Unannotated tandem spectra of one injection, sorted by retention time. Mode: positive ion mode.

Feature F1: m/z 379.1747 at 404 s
ProductMz;intensity
379.1728;1000
301.1430;554
361.1637;546
319.1535;448
347.1474;389
333.1689;354
287.1276;348
241.1221;341
259.1326;336
283.1326;326
315.1588;324
273.1483;323
329.1382;320
255.1376;305
269.1167;276
227.1063;266
229.1428;254
231.1014;254
199.1116;249
245.1172;234
157.1012;233
213.1274;220

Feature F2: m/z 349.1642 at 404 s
ProductMz;intensity
349.1627;1000
331.1536;556
289.1430;481
271.1324;475
303.1586;460
243.1378;428
229.1222;414
317.1375;342
257.1169;309
257.1532;273
215.1066;269
285.1481;261
331.1897;258
225.1273;247
289.1069;238
243.1017;231
171.1167;226
159.1167;211
157.1008;208
299.1274;206
229.0858;198
197.1324;184

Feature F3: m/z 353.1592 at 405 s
ProductMz;intensity
353.1572;1000
275.1275;882
321.1328;852
293.1378;725
247.1326;725
215.1065;698
233.1171;665
261.1123;662
173.0960;546
335.1474;546
303.1226;523
187.1115;508
229.1221;495
201.0908;491
243.1013;481
119.0857;432
279.1222;396
335.1826;396
205.1221;392
303.1587;384
219.1377;380
257.1171;377

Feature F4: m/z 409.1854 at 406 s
ProductMz;intensity
409.1826;1000
331.1534;983
317.1387;710
377.1582;692
271.1326;684
359.1486;667
391.1726;641
299.1275;601
313.1434;524
257.1168;521
243.1377;475
345.1681;469
285.1482;466
229.1220;460
349.1626;444
285.1122;434
253.1220;424
289.1434;424
303.1591;420
215.1066;415
239.1063;403
345.1328;352

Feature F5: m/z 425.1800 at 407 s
ProductMz;intensity
365.1488;1000
323.1388;699
287.1277;642
347.1487;527
375.1433;496
333.1319;492
315.1223;491
329.1379;489
273.1122;464
245.1170;433
259.1328;415
319.1535;398
227.1063;395
241.1222;391
305.1397;388
189.0910;386
217.1221;384
109.0650;381
269.1172;381
255.1016;373
157.1012;367
231.1011;365

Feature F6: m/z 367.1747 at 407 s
ProductMz;intensity
367.1732;1000
289.1432;722
229.1221;628
307.1536;604
335.1478;575
275.1277;573
349.1629;518
271.1325;503
215.1065;503
317.1382;501
247.1329;485
257.1170;471
243.1377;429
261.1483;422
187.1118;417
201.1272;401
321.1692;401
173.0960;398
68.0018;396
229.0858;379
201.0907;366
289.1074;362

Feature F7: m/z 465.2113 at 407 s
ProductMz;intensity
465.2097;1000
387.1799;386
415.1748;359
369.1697;334
447.2017;319
327.1589;309
433.1855;293
387.1429;288
355.1536;287
107.0859;282
341.1383;281
109.0651;277
119.0857;257
433.1487;256
83.0497;249
373.1635;245
373.1276;240
161.0959;239
299.1277;237
405.1521;235
281.1166;229
121.0649;228

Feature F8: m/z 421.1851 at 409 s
ProductMz;intensity
421.1837;1000
403.1737;328
361.1632;258
371.1490;250
343.1531;248
325.1431;243
283.1324;234
389.1574;231
329.1371;225
255.1373;213
269.1167;213
357.1686;209
315.1591;192
311.1276;177
297.1479;174
241.1218;172
301.1432;165
385.1642;158
83.0496;156
403.2100;142
107.0858;142
375.1782;141

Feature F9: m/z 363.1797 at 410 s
ProductMz;intensity
363.1781;1000
345.1692;469
317.1742;355
331.1530;347
285.1483;346
303.1588;322
257.1534;283
229.1220;260
243.1375;249
243.1014;238
303.1223;237
299.1639;231
285.1120;226
271.1324;224
313.1429;199
257.1168;198
331.1161;194
215.1066;187
239.1425;185
289.1431;185
211.1115;181
171.1167;173

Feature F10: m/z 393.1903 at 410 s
ProductMz;intensity
393.1892;1000
375.1794;619
315.1588;601
361.1637;538
301.1432;513
343.1537;493
315.1223;462
333.1691;419
255.1376;405
361.1271;392
329.1740;375
227.1064;374
283.1326;373
241.1219;341
333.1325;336
273.1119;335
347.1849;335
287.1277;326
273.1483;312
297.1481;308
255.1014;297
375.1434;295

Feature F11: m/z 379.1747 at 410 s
ProductMz;intensity
379.1724;1000
301.1433;336
319.1538;267
361.1635;246
329.1379;245
333.1687;221
347.1484;220
283.1325;219
241.1220;204
273.1482;195
287.1273;183
199.1114;177
259.1330;173
269.1167;166
227.1066;164
245.1170;160
231.1013;159
343.1538;149
305.1380;146
255.1375;142
203.1066;138
213.1271;137

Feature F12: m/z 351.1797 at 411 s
ProductMz;intensity
351.1779;1000
273.1485;450
333.1689;420
231.1014;328
291.1225;311
245.1169;296
319.1530;286
301.1429;269
259.1327;259
273.1121;249
287.1639;248
245.1534;243
291.1593;242
305.1734;240
213.1271;239
217.1220;234
231.1375;226
68.0698;219
319.1170;217
259.0964;210
203.1065;208
255.1374;200

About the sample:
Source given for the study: environmental samples
Acquired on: QExactive+
Treatment: DOM plus low algal extract (5 ug)
Material: seawater DOM extract (SPE PPL) mixed with algal extract
Project: DOM LCMS Interlab Ring Trial - Lab 9
Keywords: Interlab DOM LCMS ring trial
Repository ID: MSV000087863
